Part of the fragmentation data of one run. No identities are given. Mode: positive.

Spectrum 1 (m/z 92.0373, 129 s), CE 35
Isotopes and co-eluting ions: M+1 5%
52.019  100
65.027  29
72.935  6
76.083  8
92.038  10

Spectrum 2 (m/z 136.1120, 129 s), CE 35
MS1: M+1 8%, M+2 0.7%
121.089  2
136.112  100

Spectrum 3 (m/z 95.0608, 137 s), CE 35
50.998  4
53.998  10
54.035  17
55.055  5
67.055  26
68.050  6
72.029  19
75.031  3
77.992  4
95.061  100

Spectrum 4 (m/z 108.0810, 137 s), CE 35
50.954  1
108.081  100

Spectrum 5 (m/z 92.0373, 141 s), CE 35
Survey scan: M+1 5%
52.019  100
54.990  6
65.027  20
92.038  17

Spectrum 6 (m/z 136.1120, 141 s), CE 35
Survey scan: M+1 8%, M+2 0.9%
121.089  2
136.112  100

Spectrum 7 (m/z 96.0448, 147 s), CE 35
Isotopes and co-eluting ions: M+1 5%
68.050  2
96.045  100

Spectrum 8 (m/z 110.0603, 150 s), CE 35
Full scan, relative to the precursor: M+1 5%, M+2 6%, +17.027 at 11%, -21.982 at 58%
82.066  2
110.060  100

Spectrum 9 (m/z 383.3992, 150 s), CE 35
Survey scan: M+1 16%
74.910  20
79.014  20
102.877  17
114.076  16
126.063  17
193.133  97
218.010  100
262.209  20
262.841  19
313.176  38

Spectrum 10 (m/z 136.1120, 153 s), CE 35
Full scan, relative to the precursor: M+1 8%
121.089  2
136.112  100

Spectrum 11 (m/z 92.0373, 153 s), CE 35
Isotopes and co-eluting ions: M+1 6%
52.019  100
63.928  8
65.027  19
66.022  10
74.023  6
78.912  8
92.037  14

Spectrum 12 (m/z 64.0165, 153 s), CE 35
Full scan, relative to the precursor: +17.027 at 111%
50.087  53
52.150  50
54.126  45
55.353  48
57.050  69
61.712  53
62.150  51
62.187  55
64.019  100

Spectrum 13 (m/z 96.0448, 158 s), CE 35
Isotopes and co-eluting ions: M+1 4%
68.050  2
96.045  100

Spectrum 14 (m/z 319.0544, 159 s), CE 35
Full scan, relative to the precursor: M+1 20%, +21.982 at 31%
81.071  5
112.073  9
128.954  9
144.993  31
218.103  25
234.077  100
291.092  6
296.098  5
300.230  5
314.109  5

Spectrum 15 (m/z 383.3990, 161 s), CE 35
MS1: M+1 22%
128.953  20
143.965  14
165.139  20
193.134  100
202.141  17
220.792  24
313.175  30
353.933  22
365.207  21
367.323  17

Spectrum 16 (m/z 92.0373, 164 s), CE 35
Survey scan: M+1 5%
52.019  100
65.027  21
66.022  16
75.899  7
82.905  7
92.037  17

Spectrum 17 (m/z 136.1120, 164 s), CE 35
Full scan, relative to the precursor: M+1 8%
121.089  2
136.112  100

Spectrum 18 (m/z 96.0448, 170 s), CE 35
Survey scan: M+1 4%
68.050  2
96.045  100

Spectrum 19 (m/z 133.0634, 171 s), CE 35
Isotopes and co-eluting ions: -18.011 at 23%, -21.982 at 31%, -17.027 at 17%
62.044  49
63.900  46
105.070  100
133.064  80

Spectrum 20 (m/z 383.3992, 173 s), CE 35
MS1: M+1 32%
128.954  18
131.100  15
149.010  16
158.974  21
165.139  32
180.930  15
193.134  100
218.101  72
313.175  29

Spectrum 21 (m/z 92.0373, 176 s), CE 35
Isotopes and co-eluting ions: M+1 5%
52.019  100
65.027  17
66.022  10
77.892  6
87.902  5
92.037  12

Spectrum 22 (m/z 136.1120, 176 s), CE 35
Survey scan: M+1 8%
121.089  2
136.112  100

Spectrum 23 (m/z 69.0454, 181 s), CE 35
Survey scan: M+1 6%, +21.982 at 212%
69.045  100

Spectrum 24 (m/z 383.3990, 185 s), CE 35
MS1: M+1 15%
65.056  21
78.998  17
81.071  18
87.078  18
128.953  30
155.111  19
182.047  17
193.133  100
313.176  44

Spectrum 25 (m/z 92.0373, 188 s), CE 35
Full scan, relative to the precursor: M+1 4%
52.019  100
65.027  18
72.992  8
92.037  11

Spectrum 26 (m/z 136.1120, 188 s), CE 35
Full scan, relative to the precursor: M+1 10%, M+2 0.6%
121.089  2
136.112  100

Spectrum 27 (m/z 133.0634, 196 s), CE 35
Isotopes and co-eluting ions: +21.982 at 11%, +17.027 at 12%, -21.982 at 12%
53.986  54
105.070  100
123.881  65
133.064  76

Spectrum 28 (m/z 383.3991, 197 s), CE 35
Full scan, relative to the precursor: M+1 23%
83.894  15
95.057  17
95.086  17
95.903  13
162.174  16
165.138  19
193.134  100
229.860  17
313.176  32
378.233  18

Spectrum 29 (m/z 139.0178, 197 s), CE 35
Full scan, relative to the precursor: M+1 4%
50.011  29
56.966  100
98.097  32
111.056  34
121.040  84

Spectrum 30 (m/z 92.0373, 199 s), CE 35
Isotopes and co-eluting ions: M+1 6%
52.019  100
65.027  15
67.021  6
69.883  6
69.932  6
69.948  6
92.037  9

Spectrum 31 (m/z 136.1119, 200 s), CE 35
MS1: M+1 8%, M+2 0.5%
121.089  2
136.112  100

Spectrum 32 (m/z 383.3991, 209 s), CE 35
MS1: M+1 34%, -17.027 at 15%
73.909  15
74.009  14
105.142  14
128.954  21
165.139  22
193.133  100
208.837  13
271.178  15
313.175  28
330.851  17

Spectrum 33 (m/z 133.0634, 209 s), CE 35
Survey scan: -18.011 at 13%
79.013  100
117.014  94

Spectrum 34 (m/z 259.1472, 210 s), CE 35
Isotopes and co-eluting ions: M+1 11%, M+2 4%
57.071  31
114.092  44
147.021  30
161.097  36
175.112  57
178.913  33
189.091  31
213.164  33
217.159  100
231.174  52

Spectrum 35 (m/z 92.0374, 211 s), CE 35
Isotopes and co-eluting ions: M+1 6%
52.019  100
60.056  7
65.027  20
66.022  10
90.014  8
92.037  14

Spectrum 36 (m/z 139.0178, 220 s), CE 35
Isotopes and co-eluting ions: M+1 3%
51.079  5
56.966  11
79.108  6
112.916  4
121.040  100

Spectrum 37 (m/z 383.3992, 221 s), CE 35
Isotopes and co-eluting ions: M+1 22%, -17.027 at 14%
125.015  14
145.086  22
170.974  11
178.198  11
187.096  14
193.133  100
209.801  13
252.898  13
301.998  24
313.176  40

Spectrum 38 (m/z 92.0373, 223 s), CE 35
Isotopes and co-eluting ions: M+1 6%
52.019  100
65.027  22
66.022  13
67.002  7
73.036  8
92.038  19

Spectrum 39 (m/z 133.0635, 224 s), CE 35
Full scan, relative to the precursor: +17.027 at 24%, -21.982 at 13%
63.994  66
79.008  65
88.022  76
105.070  100

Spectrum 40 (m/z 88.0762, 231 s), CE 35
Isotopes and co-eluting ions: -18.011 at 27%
70.066  84
71.050  9
88.076  100

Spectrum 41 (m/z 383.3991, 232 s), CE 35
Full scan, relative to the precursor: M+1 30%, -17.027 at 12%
128.954  21
193.133  100
196.170  20
301.996  19
308.056  15
313.175  41
324.267  17
341.942  15
343.215  16
354.025  20

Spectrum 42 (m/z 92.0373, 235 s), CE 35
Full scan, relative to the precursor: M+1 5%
52.019  100
63.038  5
65.027  17
66.022  9
92.037  21

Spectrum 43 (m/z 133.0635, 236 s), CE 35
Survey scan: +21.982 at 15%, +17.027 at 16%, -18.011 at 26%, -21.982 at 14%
51.954  68
62.976  66
72.081  65
78.991  70
105.070  100

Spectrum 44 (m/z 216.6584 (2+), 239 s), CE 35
57.071  18
95.050  51
105.045  17
142.004  12
142.996  100
144.000  24
155.071  26
160.023  50
161.026  36
173.081  14

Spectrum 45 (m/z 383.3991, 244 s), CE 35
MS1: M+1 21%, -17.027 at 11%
113.914  21
128.954  27
167.192  21
182.852  19
193.134  100
291.707  21
301.758  19
313.175  39
365.208  35
378.881  27

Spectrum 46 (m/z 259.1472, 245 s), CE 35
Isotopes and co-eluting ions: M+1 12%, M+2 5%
57.071  46
114.092  100
171.117  41
173.133  59
175.112  43
189.127  41
217.159  81
218.007  72
218.019  60
231.175  38

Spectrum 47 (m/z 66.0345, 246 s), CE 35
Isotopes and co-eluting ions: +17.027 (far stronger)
52.646  3
55.983  3
56.923  3
57.254  3
60.465  3
61.551  3
61.592  2
62.898  2
66.035  100

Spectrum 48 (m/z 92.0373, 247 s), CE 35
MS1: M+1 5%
52.019  100
60.916  6
65.027  19
66.022  9
92.037  13

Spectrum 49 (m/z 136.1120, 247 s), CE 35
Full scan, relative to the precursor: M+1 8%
121.089  2
136.112  100

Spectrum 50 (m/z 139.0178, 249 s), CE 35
111.056  5
121.040  100

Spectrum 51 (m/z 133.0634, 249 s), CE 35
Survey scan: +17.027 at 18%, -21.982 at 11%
68.040  76
88.022  92
105.070  100
112.071  75
120.851  62
121.000  75

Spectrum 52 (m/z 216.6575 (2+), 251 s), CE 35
57.071  21
95.050  69
96.053  26
105.045  18
142.996  100
144.000  28
160.023  70
160.030  16
161.026  25
173.080  22

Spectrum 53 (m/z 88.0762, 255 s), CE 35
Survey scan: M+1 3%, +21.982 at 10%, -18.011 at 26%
70.066  57
71.050  4
71.069  3
88.076  100

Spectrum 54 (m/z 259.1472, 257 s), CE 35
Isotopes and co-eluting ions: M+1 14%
57.071  44
114.092  87
133.101  45
161.096  42
175.111  46
189.127  57
217.158  93
218.006  100
218.019  50
231.175  53

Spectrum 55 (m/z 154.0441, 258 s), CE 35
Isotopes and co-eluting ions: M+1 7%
58.066  20
59.074  22
109.065  5
154.044  100

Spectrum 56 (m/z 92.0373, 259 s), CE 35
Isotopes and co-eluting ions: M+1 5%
52.019  100
65.027  13
65.952  7
69.879  7
92.037  12

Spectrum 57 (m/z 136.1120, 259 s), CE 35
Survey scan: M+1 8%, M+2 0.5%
121.089  2
136.112  100

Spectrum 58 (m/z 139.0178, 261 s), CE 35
56.966  8
93.045  4
94.065  4
96.081  5
109.866  4
111.056  7
121.040  100

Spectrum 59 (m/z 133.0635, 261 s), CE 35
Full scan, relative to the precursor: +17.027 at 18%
63.983  68
64.009  72
72.081  90
105.070  100

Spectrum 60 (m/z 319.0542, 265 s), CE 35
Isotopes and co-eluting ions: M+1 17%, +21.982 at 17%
76.108  5
96.928  5
112.073  8
128.954  9
144.993  33
215.794  49
234.077  100
296.097  5

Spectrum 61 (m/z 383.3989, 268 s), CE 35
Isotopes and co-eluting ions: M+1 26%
188.903  19
193.133  100
223.004  22
247.262  18
287.843  20
313.176  43
370.373  22

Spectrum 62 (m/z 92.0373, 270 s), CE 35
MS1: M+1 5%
52.019  100
65.027  22
66.022  11
66.938  6
72.932  9
72.966  6
92.037  13

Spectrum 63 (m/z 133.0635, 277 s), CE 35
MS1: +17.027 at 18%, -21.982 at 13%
55.017  69
63.885  74
101.878  79
105.070  100
105.961  79
112.153  77
126.062  73

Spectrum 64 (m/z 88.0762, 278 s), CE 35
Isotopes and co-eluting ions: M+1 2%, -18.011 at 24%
70.066  43
71.050  2
71.069  2
88.076  100

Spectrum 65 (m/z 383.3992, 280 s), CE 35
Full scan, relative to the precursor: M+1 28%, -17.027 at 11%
66.939  13
88.003  15
128.954  15
175.821  13
193.134  100
228.755  13
246.721  12
252.214  13
255.180  13
313.175  32

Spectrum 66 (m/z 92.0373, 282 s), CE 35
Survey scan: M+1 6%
52.019  100
63.041  7
65.027  15
72.900  6
83.082  6
92.037  13

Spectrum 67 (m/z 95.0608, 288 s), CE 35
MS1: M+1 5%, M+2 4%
53.998  14
54.035  21
66.898  5
67.055  9
68.050  8
72.029  12
95.061  100

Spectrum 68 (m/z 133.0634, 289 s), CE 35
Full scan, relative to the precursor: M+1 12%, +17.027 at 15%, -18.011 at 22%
54.511  68
68.064  68
72.556  66
75.642  70
76.710  81
105.070  100
115.597  68
119.191  64
123.632  64
125.580  60

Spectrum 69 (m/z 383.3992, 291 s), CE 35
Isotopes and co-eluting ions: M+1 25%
75.977  14
128.954  13
154.112  15
193.134  100
210.100  14
265.897  16
291.688  16
313.176  46
348.233  14
365.207  18

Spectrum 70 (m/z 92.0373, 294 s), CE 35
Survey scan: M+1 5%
52.019  100
61.901  6
62.899  6
65.027  21
83.075  6
92.037  18

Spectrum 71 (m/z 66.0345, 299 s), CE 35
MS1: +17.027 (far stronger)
53.711  3
55.201  2
61.476  2
61.900  3
66.035  100

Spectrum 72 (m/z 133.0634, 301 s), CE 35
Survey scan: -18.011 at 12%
57.485  58
60.268  50
63.998  49
67.879  53
72.424  60
95.149  51
97.667  52
102.769  65
105.070  100
124.503  65

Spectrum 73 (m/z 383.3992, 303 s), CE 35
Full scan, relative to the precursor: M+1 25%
78.972  13
79.066  12
132.031  13
132.927  12
193.134  100
215.946  92
289.786  15
381.722  14

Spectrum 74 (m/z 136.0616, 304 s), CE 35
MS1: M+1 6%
119.035  1
136.062  100

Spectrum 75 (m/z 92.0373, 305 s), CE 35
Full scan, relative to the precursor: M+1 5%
52.019  100
57.068  7
65.027  16
67.090  7

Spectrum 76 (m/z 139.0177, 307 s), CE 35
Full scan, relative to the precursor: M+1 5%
55.026  15
56.966  36
121.040  100

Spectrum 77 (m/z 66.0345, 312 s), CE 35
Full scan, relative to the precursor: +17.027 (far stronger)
51.432  3
55.992  2
61.098  3
61.500  3
66.035  100

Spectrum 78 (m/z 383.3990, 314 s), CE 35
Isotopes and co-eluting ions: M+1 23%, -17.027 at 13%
65.992  17
193.134  100
217.210  34
217.223  65
239.266  16
292.254  15
298.855  17
313.177  19
324.852  18
356.413  15

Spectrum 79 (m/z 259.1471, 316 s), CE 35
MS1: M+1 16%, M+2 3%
57.071  19
96.069  18
114.092  100
171.117  19
181.159  16
213.164  17
217.121  19
217.159  74
231.174  58
241.157  22

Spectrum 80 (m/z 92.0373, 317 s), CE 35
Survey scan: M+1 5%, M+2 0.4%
52.019  100
65.027  13
65.971  4
66.022  6
72.978  5
73.022  5
92.037  17

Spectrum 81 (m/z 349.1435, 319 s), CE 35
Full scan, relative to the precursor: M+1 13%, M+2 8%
59.050  98
61.895  76
120.866  84
139.968  71
148.039  82
161.961  74
234.123  90
267.267  87
267.923  80
342.213  100

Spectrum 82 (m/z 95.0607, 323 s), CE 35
53.998  3
54.035  10
67.055  7
68.050  6
72.028  6
77.993  4
95.061  100

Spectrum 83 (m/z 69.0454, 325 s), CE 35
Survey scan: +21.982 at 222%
59.121  1
61.034  1
65.938  1
69.045  100

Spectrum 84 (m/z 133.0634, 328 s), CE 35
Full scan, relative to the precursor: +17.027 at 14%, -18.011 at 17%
50.616  88
58.158  82
61.608  77
66.696  84
72.375  91
74.394  92
88.022  100
101.197  88
113.370  95
128.724  98

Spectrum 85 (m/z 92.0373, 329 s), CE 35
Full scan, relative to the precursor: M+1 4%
52.019  100
65.027  19
67.882  7
92.037  19

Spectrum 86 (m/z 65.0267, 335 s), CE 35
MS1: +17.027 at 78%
55.006  73
56.933  76
61.657  93
65.027  100

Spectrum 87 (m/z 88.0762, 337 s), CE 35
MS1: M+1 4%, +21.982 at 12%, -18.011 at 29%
70.066  64
71.050  8
88.076  100

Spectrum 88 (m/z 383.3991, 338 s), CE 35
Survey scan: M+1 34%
72.889  16
78.031  14
125.047  14
145.118  14
165.139  26
193.133  100
220.820  41
248.158  16
265.715  16
313.176  37

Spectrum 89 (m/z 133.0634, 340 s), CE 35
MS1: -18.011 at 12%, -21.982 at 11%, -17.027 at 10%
61.368  100
67.184  86
69.471  79
85.304  78
95.378  83
123.609  85
126.897  89

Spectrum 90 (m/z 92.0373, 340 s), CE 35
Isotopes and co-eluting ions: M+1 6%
52.019  100
57.049  7
65.027  26
72.913  9
76.081  9
83.907  9

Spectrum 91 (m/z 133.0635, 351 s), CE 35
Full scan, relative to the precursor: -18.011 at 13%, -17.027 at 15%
59.505  89
63.487  89
69.418  82
71.079  83
72.247  90
83.293  93
92.448  100
110.794  89
123.547  92
123.634  88

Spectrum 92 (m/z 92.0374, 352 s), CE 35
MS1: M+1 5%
52.019  100
61.936  6
65.027  15
66.022  10
92.037  12

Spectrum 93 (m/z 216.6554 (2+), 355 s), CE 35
57.071  17
95.050  52
96.053  20
105.045  26
142.996  100
144.000  30
155.070  22
160.023  80
161.026  25
176.035  25

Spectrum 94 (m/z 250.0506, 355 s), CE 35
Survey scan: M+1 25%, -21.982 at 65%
77.949  8
78.992  8
110.999  7
160.967  42
232.133  10
250.051  100

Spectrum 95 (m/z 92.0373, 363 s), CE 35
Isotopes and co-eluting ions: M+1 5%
52.019  100
65.027  28
66.022  8
67.064  9
79.099  7
92.037  11

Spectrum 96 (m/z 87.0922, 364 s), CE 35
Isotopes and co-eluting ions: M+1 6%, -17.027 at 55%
53.039  4
70.066  100
87.092  31

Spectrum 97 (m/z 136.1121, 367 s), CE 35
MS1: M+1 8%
121.089  2
136.112  100

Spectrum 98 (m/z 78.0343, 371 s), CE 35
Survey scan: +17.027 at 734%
52.415  61
64.009  63
67.554  55
70.139  63
73.779  69
75.614  65
78.034  100

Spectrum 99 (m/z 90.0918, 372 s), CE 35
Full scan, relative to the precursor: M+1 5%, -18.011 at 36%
70.066  6
72.081  100
90.092  69

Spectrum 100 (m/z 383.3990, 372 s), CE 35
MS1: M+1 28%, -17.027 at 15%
77.097  14
107.968  14
128.954  32
160.837  14
193.134  100
271.173  14
294.769  14
313.176  44
365.206  15
378.748  14

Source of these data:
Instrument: Q Exactive
Method: HILIC positive mode DDA
Setting: Puget Sound seawater, 8 m depth, summer
Latitude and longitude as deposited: 48.15 N, 123.01 W
Material: marine particulate matter on filter
Treatment: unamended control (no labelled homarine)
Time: 0 hours
Title: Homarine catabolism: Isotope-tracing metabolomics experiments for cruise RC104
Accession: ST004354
